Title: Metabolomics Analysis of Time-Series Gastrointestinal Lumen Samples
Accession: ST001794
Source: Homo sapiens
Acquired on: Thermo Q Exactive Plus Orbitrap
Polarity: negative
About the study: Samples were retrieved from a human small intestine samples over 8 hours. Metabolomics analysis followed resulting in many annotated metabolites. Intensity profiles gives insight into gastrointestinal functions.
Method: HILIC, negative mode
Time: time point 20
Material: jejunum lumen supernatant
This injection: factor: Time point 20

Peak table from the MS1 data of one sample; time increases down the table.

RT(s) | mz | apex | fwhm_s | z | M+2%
297 | 450.934 | 8.5e4 | 4 | - | -
297 | 448.478 | 3.9e5 | 2 | - | -
297 | 540.335 | 2.1e5 | 3 | 1 | -
299 | 492.313 | 7.4e4 | 12 | - | -
299 | 61.987 | 1.3e5 | 8 | - | -
300 | 100.932 | 6.0e5 | 1 | - | -
300 | 140.984 | 8.5e4 | 5 | - | -
300 | 538.320 | 8.2e4 | 2 | 1 | -
300 | 167.055 | 7.8e4 | 3 | - | -
300 | 294.618 | 1.3e5 | 2 | 2 | -
301 | 98.905 | 9.8e4 | 4 | - | -
301 | 112.984 | 3.6e5 | 2 | - | -
301 | 301.626 | 1.0e5 | 2 | 2 | -
301 | 140.984 | 9.5e4 | 5 | - | -
302 | 65.013 | 2.6e5 | 1 | 1 | -
302 | 85.003 | 9.0e4 | 30 | - | -
302 | 167.835 | 2.4e5 | 7 | - | -
302 | 555.298 | 1.2e5 | 2 | 1 | -
302 | 84.007 | 6.5e4 | 3 | - | -
302 | 169.832 | 2.6e5 | 7 | - | -
302 | 171.830 | 1.3e5 | 7 | - | -
302 | 197.807 | 1.0e5 | 5 | - | -
302 | 195.809 | 7.5e4 | 5 | - | -
303 | 115.919 | 3.4e5 | 6 | - | -
303 | 61.987 | 2.9e5 | 4 | - | -
303 | 531.298 | 1.9e5 | 4 | 1 | -
303 | 506.264 | 1.0e5 | 12 | 1 | -
304 | 115.019 | 3.3e5 | 5 | - | -
304 | 105.016 | 7.9e4 | 9 | - | -
304 | 75.007 | 7.5e4 | 16 | - | -
304 | 538.283 | 6.5e4 | 3 | - | -
304 | 87.007 | 7.2e4 | 13 | - | -
304 | 116.927 | 2.7e5 | 5 | - | -
304 | 65.013 | 1.9e5 | 3 | - | -
304 | 294.618 | 9.9e4 | 2 | 2 | -
304 | 111.018 | 1.1e5 | 2 | - | -
305 | 136.861 | 2.8e5 | 51 | - | -
305 | 115.919 | 2.7e5 | 1 | - | -
305 | 301.626 | 7.4e4 | 2 | 2 | -
306 | 112.050 | 4.8e5 | 1 | - | -
306 | 112.984 | 4.4e5 | 8 | - | -
306 | 692.375 | 8.1e4 | 3 | 1 | -
306 | 306.057 | 4.1e5 | 3 | 1 | -
306 | 61.987 | 3.9e5 | 4 | - | -
306 | 144.922 | 1.9e5 | 29 | - | -
306 | 311.168 | 7.7e4 | 32 | - | -
306 | 333.093 | 4.2e5 | 4 | 1 | -
306 | 115.069 | 3.6e5 | 1 | - | -
306 | 111.018 | 1.6e5 | 3 | - | -
307 | 65.013 | 2.2e5 | 2 | - | -
307 | 328.077 | 1.9e5 | 4 | 1 | -
307 | 103.002 | 9.1e4 | 4 | - | -
307 | 208.060 | 2.8e5 | 4 | 1 | -
307 | 116.927 | 2.8e5 | 4 | - | -
307 | 134.893 | 1.4e5 | 3 | - | -
307 | 165.018 | 1.4e5 | 18 | - | -
307 | 555.298 | 1.1e5 | 2 | 1 | -
307 | 84.007 | 9.2e4 | 15 | - | -
308 | 115.019 | 3.8e5 | 7 | - | -
308 | 61.987 | 3.7e5 | 3 | - | -
308 | 65.013 | 2.4e5 | 5 | - | -
308 | 510.251 | 6.0e5 | 3 | 1 | 5
309 | 134.893 | 1.6e5 | 2 | - | -
309 | 114.023 | 9.5e4 | 11 | - | -
309 | 135.025 | 8.0e4 | 10 | - | -
310 | 140.984 | 9.6e4 | 3 | - | -
310 | 100.932 | 5.7e5 | 10 | - | -
310 | 135.009 | 8.1e4 | 18 | - | -
310 | 504.332 | 1.0e5 | 5 | 1 | -
311 | 158.019 | 7.2e4 | 1 | - | -
313 | 115.919 | 3.1e5 | 11 | - | -
313 | 140.984 | 9.6e4 | 2 | - | -
313 | 264.021 | 8.0e4 | 4 | - | -
313 | 114.029 | 8.7e4 | 4 | - | -
313 | 650.339 | 1.1e5 | 4 | 1 | 11
313 | 157.035 | 1.1e5 | 4 | - | -
313 | 114.023 | 8.2e4 | 5 | - | -
314 | 115.019 | 3.1e5 | 2 | - | -
315 | 116.927 | 2.9e5 | 3 | - | -
315 | 325.183 | 7.2e4 | 33 | - | -
315 | 390.239 | 6.9e4 | 3 | 1 | -
315 | 138.986 | 7.4e4 | 9 | - | -
316 | 112.984 | 4.4e5 | 6 | - | -
316 | 115.019 | 2.9e5 | 3 | - | -
316 | 116.927 | 2.9e5 | 4 | - | -
316 | 524.267 | 1.1e5 | 2 | 1 | -
316 | 98.905 | 8.0e4 | 4 | - | -
316 | 157.010 | 7.8e4 | 4 | - | -
316 | 65.013 | 2.5e5 | 6 | - | -
317 | 140.984 | 9.3e4 | 6 | - | -
317 | 98.905 | 8.0e4 | 6 | - | -
317 | 224.061 | 1.4e5 | 4 | - | -
318 | 221.902 | 7.9e4 | 13 | - | -
318 | 162.838 | 3.2e5 | 7 | - | -
318 | 171.830 | 2.3e5 | 4 | - | -
318 | 257.818 | 1.7e5 | 3 | - | -
318 | 153.867 | 1.0e5 | 3 | - | -
318 | 116.024 | 9.6e4 | 12 | - | -
318 | 256.627 | 6.5e4 | 2 | - | -
319 | 510.251 | 4.8e5 | 3 | 1 | -
319 | 169.832 | 4.5e5 | 4 | - | -
319 | 512.769 | 2.6e5 | 2 | 1 | -
319 | 515.266 | 1.4e5 | 2 | 1 | -
319 | 128.067 | 1.3e5 | 2 | - | -
319 | 164.835 | 1.0e5 | 7 | - | -
319 | 75.007 | 8.4e4 | 3 | - | -
319 | 167.835 | 4.0e5 | 4 | - | -
319 | 160.840 | 3.4e5 | 7 | - | -
319 | 500.284 | 8.2e4 | 4 | - | -
319 | 197.807 | 4.6e5 | 3 | 1 | 46
319 | 195.810 | 3.6e5 | 3 | - | -
319 | 534.249 | 3.4e5 | 4 | 1 | -
319 | 254.622 | 1.1e5 | 2 | 2 | -
319 | 100.932 | 4.7e5 | 3 | - | -
320 | 75.007 | 9.4e4 | 1 | - | -
320 | 241.118 | 3.6e5 | 3 | 1 | -
320 | 61.987 | 2.0e5 | 2 | - | -
320 | 112.984 | 4.7e5 | 2 | - | -
320 | 615.367 | 1.7e5 | 2 | 1 | 7
320 | 103.002 | 7.8e4 | 3 | - | -
321 | 65.013 | 2.0e5 | 3 | 1 | -
321 | 116.927 | 2.0e5 | 2 | - | -
322 | 140.984 | 9.4e4 | 2 | - | -
322 | 112.984 | 6.1e5 | 1 | - | -
322 | 203.159 | 4.9e5 | 3 | - | -
322 | 186.070 | 6.9e4 | 3 | - | -
322 | 238.129 | 1.3e5 | 3 | - | -
322 | 157.010 | 1.4e5 | 8 | 1 | -
322 | 195.105 | 2.1e5 | 3 | - | -
322 | 65.013 | 1.6e5 | 1 | - | -
323 | 184.073 | 1.8e5 | 4 | - | -
323 | 87.007 | 1.0e5 | 6 | - | -
323 | 98.905 | 1.0e5 | 2 | - | -
323 | 462.285 | 1.8e5 | 4 | - | -
323 | 112.984 | 5.6e5 | 2 | 1 | -
323 | 75.007 | 7.8e4 | 9 | - | -
323 | 100.932 | 3.7e5 | 2 | - | -
323 | 140.984 | 9.9e4 | 4 | - | -
324 | 115.919 | 2.1e5 | 3 | - | -
324 | 138.986 | 6.5e4 | 4 | - | -
324 | 112.984 | 5.4e5 | 2 | - | -
324 | 87.007 | 1.3e5 | 4 | - | -
324 | 506.311 | 8.2e4 | 3 | 1 | -
325 | 504.332 | 4.3e5 | 2 | 1 | 7
325 | 84.007 | 9.5e4 | 2 | - | -
325 | 516.293 | 8.2e4 | 8 | - | -
325 | 65.013 | 2.1e5 | 4 | - | -
325 | 190.927 | 7.7e4 | 27 | - | -
325 | 98.905 | 7.4e4 | 1 | - | -
326 | 165.018 | 9.3e4 | 6 | - | -
326 | 100.932 | 4.3e5 | 7 | - | -
326 | 115.019 | 2.2e5 | 7 | - | -
326 | 232.930 | 8.3e4 | 7 | - | -
326 | 116.927 | 3.1e5 | 3 | - | -
326 | 84.007 | 9.3e4 | 1 | - | -
326 | 115.919 | 2.4e5 | 6 | - | -
326 | 160.934 | 1.1e5 | 6 | - | -
326 | 195.086 | 9.7e4 | 4 | - | -
327 | 117.018 | 6.6e4 | 7 | - | -
327 | 65.013 | 1.7e5 | 1 | - | -
327 | 112.984 | 5.0e5 | 3 | - | -
327 | 61.987 | 3.5e5 | 6 | - | -
328 | 160.840 | 3.4e5 | 4 | 1 | -
328 | 116.927 | 3.4e5 | 3 | - | -
328 | 171.945 | 8.7e4 | 7 | - | -
328 | 146.937 | 7.2e4 | 29 | - | -
328 | 484.282 | 7.0e4 | 5 | - | -
328 | 506.264 | 6.9e4 | 5 | - | -
328 | 92.926 | 9.0e4 | 4 | - | -
328 | 102.955 | 8.5e4 | 6 | - | -
328 | 94.923 | 6.9e4 | 4 | - | -
328 | 165.075 | 1.1e5 | 4 | - | -
328 | 201.052 | 7.3e4 | 3 | - | -
328 | 300.637 | 1.7e5 | 3 | 2 | -
328 | 140.984 | 1.0e5 | 3 | - | -
328 | 138.986 | 8.4e4 | 5 | - | -
328 | 157.035 | 1.3e5 | 3 | - | -
328 | 84.008 | 8.6e4 | 2 | - | -
329 | 65.013 | 1.6e5 | 1 | - | -
329 | 98.905 | 8.3e4 | 4 | - | -
329 | 566.345 | 1.2e5 | 3 | - | -
329 | 497.288 | 2.1e5 | 2 | - | -
329 | 554.344 | 7.1e4 | 2 | 1 | -
329 | 221.902 | 6.7e4 | 5 | - | -
329 | 160.840 | 4.2e5 | 1 | - | -
329 | 162.838 | 4.0e5 | 2 | - | -
329 | 197.807 | 3.3e5 | 1 | - | -
329 | 195.809 | 2.4e5 | 1 | - | -
329 | 199.804 | 1.5e5 | 1 | - | -
329 | 164.835 | 1.3e5 | 5 | - | -
330 | 169.832 | 4.2e5 | 2 | - | -
330 | 167.835 | 3.5e5 | 2 | - | -
330 | 171.830 | 1.9e5 | 2 | - | -
330 | 255.821 | 1.7e5 | 1 | - | -
330 | 257.818 | 1.6e5 | 1 | - | -
330 | 173.827 | 6.8e4 | 1 | - | -
330 | 498.077 | 3.8e5 | 1 | - | -
330 | 564.328 | 7.2e4 | 2 | - | -
331 | 598.213 | 1.0e5 | 1 | - | -
331 | 540.330 | 8.0e4 | 2 | - | -
331 | 466.261 | 6.6e4 | 2 | - | -
331 | 65.013 | 2.3e5 | 5 | - | -
332 | 125.073 | 1.2e5 | 3 | - | -
332 | 125.071 | 1.0e5 | 3 | - | -
332 | 246.074 | 6.7e4 | 2 | - | -
332 | 124.822 | 6.1e5 | 3 | - | -
332 | 124.825 | 3.0e5 | 3 | - | -
332 | 498.507 | 2.7e5 | 1 | - | -
332 | 501.368 | 1.8e5 | 2 | - | -
332 | 495.235 | 1.8e5 | 2 | - | -
333 | 499.325 | 3.0e5 | 2 | - | -
333 | 480.277 | 1.5e5 | 3 | - | -
333 | 101.932 | 1.1e5 | 1 | - | -
333 | 149.993 | 6.9e4 | 24 | - | -
333 | 134.893 | 9.8e4 | 4 | - | -
333 | 499.098 | 6.9e4 | 2 | - | -
333 | 496.273 | 5.6e5 | 3 | 1 | -
333 | 100.932 | 4.6e5 | 4 | - | -
333 | 464.300 | 3.6e5 | 3 | 1 | -
333 | 215.009 | 9.0e4 | 42 | - | -
333 | 169.832 | 3.6e5 | 4 | - | -
333 | 171.830 | 1.8e5 | 4 | - | -
334 | 568.361 | 3.4e5 | 2 | 1 | -
334 | 167.835 | 3.0e5 | 4 | - | -
334 | 257.818 | 1.7e5 | 3 | - | -
334 | 259.815 | 6.7e4 | 3 | - | -
334 | 164.056 | 4.3e5 | 2 | - | -
334 | 100.932 | 4.0e5 | 5 | - | -
334 | 566.345 | 3.4e5 | 2 | 1 | -
334 | 197.807 | 3.0e5 | 3 | - | -
334 | 195.810 | 2.3e5 | 3 | - | -
334 | 255.821 | 1.8e5 | 3 | - | -
334 | 566.275 | 1.5e5 | 8 | - | -
334 | 199.804 | 1.3e5 | 3 | - | -
335 | 183.051 | 1.0e5 | 4 | - | -
335 | 87.007 | 8.0e4 | 4 | - | -
335 | 116.927 | 2.0e5 | 1 | - | -
336 | 65.013 | 1.9e5 | 3 | - | -
336 | 115.019 | 1.2e5 | 3 | - | -
336 | 554.314 | 3.3e5 | 3 | 1 | 8
336 | 61.987 | 1.5e5 | 3 | - | -
336 | 564.329 | 1.4e5 | 2 | 1 | -
337 | 116.927 | 2.1e5 | 1 | - | -
337 | 112.984 | 3.5e5 | 3 | - | -
337 | 116.927 | 2.3e5 | 4 | - | -
337 | 484.272 | 2.3e5 | 2 | 1 | 6
337 | 392.231 | 1.9e5 | 2 | 1 | 35
337 | 115.019 | 1.7e5 | 5 | - | -
337 | 530.300 | 1.2e5 | 2 | 1 | 26
337 | 60.037 | 9.9e4 | 2 | - | -
337 | 463.234 | 8.0e4 | 2 | 1 | -
337 | 171.945 | 7.7e4 | 21 | - | -
338 | 356.254 | 2.7e5 | 2 | 1 | -
338 | 140.984 | 9.0e4 | 6 | - | -
338 | 286.621 | 1.7e5 | 2 | 2 | -
338 | 190.975 | 1.5e5 | 3 | - | -
338 | 292.621 | 2.1e5 | 2 | 2 | -
338 | 98.905 | 7.3e4 | 24 | - | -
339 | 61.815 | 4.2e5 | 2 | - | -
339 | 624.317 | 8.3e4 | 3 | 1 | -
339 | 61.815 | 4.6e5 | 1 | - | -
339 | 507.222 | 2.0e5 | 2 | 1 | 6
339 | 255.821 | 1.7e5 | 2 | - | -
339 | 559.331 | 1.7e5 | 3 | 1 | -
339 | 257.818 | 1.5e5 | 2 | - | -
339 | 139.082 | 1.4e5 | 3 | - | -
339 | 61.926 | 1.4e5 | 3 | - | -
340 | 514.283 | 6.0e5 | 3 | 1 | 5
340 | 160.840 | 4.3e5 | 8 | - | -
340 | 162.838 | 4.0e5 | 4 | 1 | -
340 | 100.932 | 3.7e5 | 4 | - | -
340 | 197.807 | 3.2e5 | 2 | - | -
340 | 195.810 | 2.7e5 | 2 | - | -
340 | 199.804 | 1.5e5 | 2 | - | -
340 | 476.277 | 8.7e4 | 2 | 1 | -
340 | 280.611 | 2.6e5 | 2 | 2 | -
340 | 65.013 | 1.8e5 | 6 | - | -
340 | 61.816 | 1.4e5 | 2 | - | -
340 | 560.234 | 1.1e5 | 2 | 1 | -
340 | 112.984 | 3.3e5 | 1 | - | -
341 | 116.024 | 9.8e4 | 16 | - | -
341 | 84.007 | 9.6e4 | 2 | - | -
341 | 395.142 | 7.4e4 | 2 | - | -
341 | 233.044 | 1.5e5 | 2 | 1 | 30
341 | 115.013 | 1.4e5 | 2 | - | -
341 | 260.063 | 9.4e4 | 3 | - | -
341 | 265.055 | 8.0e4 | 3 | - | -
341 | 198.064 | 6.7e4 | 3 | - | -
342 | 112.984 | 4.5e5 | 5 | - | -
342 | 154.035 | 2.6e5 | 2 | - | -
342 | 512.298 | 6.6e4 | 2 | 1 | -
342 | 116.927 | 3.7e5 | 3 | - | -
342 | 277.155 | 3.5e5 | 3 | - | -
342 | 158.019 | 2.4e5 | 2 | 1 | -
342 | 310.115 | 7.8e4 | 3 | - | -
344 | 115.013 | 2.3e5 | 3 | - | -
344 | 115.919 | 1.8e5 | 30 | - | -
344 | 65.013 | 1.8e5 | 1 | - | -
344 | 102.955 | 7.1e4 | 5 | - | -
345 | 115.013 | 2.2e5 | 1 | - | -
345 | 151.025 | 1.6e5 | 1 | - | -
345 | 194.045 | 5.1e5 | 4 | 1 | -
345 | 154.036 | 3.4e5 | 8 | - | -
346 | 478.316 | 4.7e5 | 3 | 1 | 6
346 | 286.621 | 2.6e5 | 2 | 2 | -
346 | 129.018 | 9.8e4 | 3 | - | -
346 | 279.909 | 6.7e4 | 7 | - | -
346 | 201.025 | 3.4e5 | 13 | - | -
346 | 100.932 | 3.4e5 | 5 | - | -
346 | 151.025 | 2.6e5 | 2 | 1 | -
346 | 512.267 | 2.4e5 | 2 | 1 | -
346 | 111.030 | 1.7e5 | 8 | - | -
346 | 84.007 | 1.2e5 | 7 | - | -
346 | 464.277 | 1.2e5 | 2 | 1 | -
346 | 160.934 | 8.0e4 | 22 | - | -
346 | 116.927 | 4.0e5 | 4 | - | -
346 | 140.985 | 1.1e5 | 10 | - | -
347 | 65.013 | 2.1e5 | 5 | - | -
347 | 313.131 | 8.8e4 | 3 | 1 | 36
347 | 464.300 | 2.2e5 | 3 | 1 | 5
348 | 281.618 | 4.4e5 | 2 | 2 | -
348 | 482.292 | 1.3e5 | 2 | 1 | -
348 | 307.626 | 9.7e4 | 2 | 2 | -
348 | 221.902 | 7.9e4 | 23 | - | -
348 | 600.206 | 7.9e4 | 2 | 1 | 19
349 | 584.232 | 4.6e5 | 2 | 1 | 8
349 | 620.303 | 3.9e5 | 2 | 1 | 13
349 | 480.308 | 1.4e5 | 2 | 1 | -
349 | 301.626 | 8.8e4 | 2 | 2 | -
349 | 560.234 | 7.8e4 | 2 | 1 | -
349 | 311.168 | 7.1e4 | 40 | - | -
349 | 114.029 | 4.0e5 | 3 | - | -
349 | 97.003 | 2.4e5 | 3 | - | -
349 | 225.023 | 1.9e5 | 3 | - | -
349 | 195.009 | 6.8e4 | 3 | - | -
349 | 193.012 | 1.7e5 | 3 | - | -
349 | 158.032 | 6.6e4 | 3 | - | -
349 | 214.994 | 8.3e4 | 4 | - | -
350 | 116.927 | 4.3e5 | 4 | - | -
350 | 478.292 | 1.1e5 | 2 | 1 | -
351 | 115.013 | 1.6e5 | 3 | - | -
351 | 65.013 | 1.3e5 | 2 | - | -
351 | 102.955 | 9.2e4 | 3 | - | -
351 | 328.161 | 3.1e5 | 2 | 2 | -
351 | 293.065 | 9.5e4 | 3 | 1 | 30
351 | 509.310 | 8.3e4 | 3 | 1 | -
353 | 154.036 | 2.8e5 | 8 | - | -
353 | 514.283 | 2.8e5 | 3 | 1 | -
353 | 452.277 | 9.5e4 | 2 | 1 | -
353 | 65.013 | 2.0e5 | 3 | - | -
353 | 115.013 | 1.4e5 | 1 | - | -
353 | 278.605 | 7.7e4 | 2 | 2 | -
353 | 355.166 | 6.6e4 | 3 | 2 | -
353 | 94.923 | 1.1e5 | 8 | - | -
353 | 179.020 | 1.0e5 | 3 | - | -
353 | 98.034 | 7.9e4 | 2 | - | -
353 | 210.930 | 7.5e4 | 8 | - | -
353 | 138.986 | 6.7e4 | 16 | - | -
354 | 572.325 | 1.6e5 | 3 | 1 | 8
354 | 92.926 | 1.6e5 | 8 | - | -
354 | 115.013 | 1.4e5 | 4 | - | -
354 | 275.103 | 1.9e5 | 3 | 1 | -
354 | 542.314 | 1.5e5 | 3 | 1 | -
354 | 140.984 | 1.0e5 | 3 | - | -
354 | 194.045 | 9.8e4 | 4 | 1 | -
354 | 172.956 | 8.1e4 | 8 | - | -
355 | 311.139 | 1.7e5 | 3 | 1 | -
355 | 552.375 | 1.1e5 | 2 | 1 | -
355 | 266.606 | 8.2e4 | 2 | 2 | -
355 | 332.076 | 8.6e4 | 3 | 1 | 33
355 | 296.099 | 1.8e5 | 3 | 1 | -
355 | 342.239 | 3.2e5 | 3 | 1 | -
355 | 378.215 | 1.4e5 | 3 | 1 | 27
355 | 87.007 | 9.4e4 | 19 | - | -
355 | 165.040 | 8.8e4 | 2 | - | -
355 | 460.269 | 7.6e4 | 2 | 1 | -
356 | 146.937 | 9.3e4 | 40 | - | -
356 | 84.008 | 2.0e5 | 14 | 1 | -
356 | 102.955 | 1.3e5 | 7 | - | -
356 | 190.927 | 1.2e5 | 34 | - | -
356 | 308.634 | 7.3e4 | 2 | 2 | -
356 | 75.007 | 6.9e4 | 4 | - | -
356 | 61.987 | 4.4e5 | 18 | - | -
356 | 253.092 | 2.2e5 | 4 | 1 | -
357 | 163.060 | 2.2e5 | 4 | 1 | -
357 | 140.009 | 1.7e5 | 1 | - | -
357 | 116.024 | 9.3e4 | 34 | - | -
357 | 248.077 | 7.2e4 | 4 | - | -
357 | 65.013 | 1.5e5 | 3 | - | -
357 | 355.166 | 2.7e5 | 2 | 2 | -
357 | 97.003 | 1.9e5 | 1 | - | -
358 | 526.359 | 1.5e5 | 2 | 1 | 9
358 | 65.013 | 1.9e5 | 7 | - | -
358 | 114.029 | 1.4e5 | 2 | - | -
358 | 140.984 | 9.8e4 | 3 | - | -
359 | 101.023 | 6.6e4 | 45 | - | -
360 | 97.003 | 5.1e5 | 2 | 1 | -
360 | 116.927 | 4.1e5 | 2 | - | -
360 | 100.932 | 3.5e5 | 8 | - | -
360 | 336.158 | 1.2e5 | 2 | 2 | -
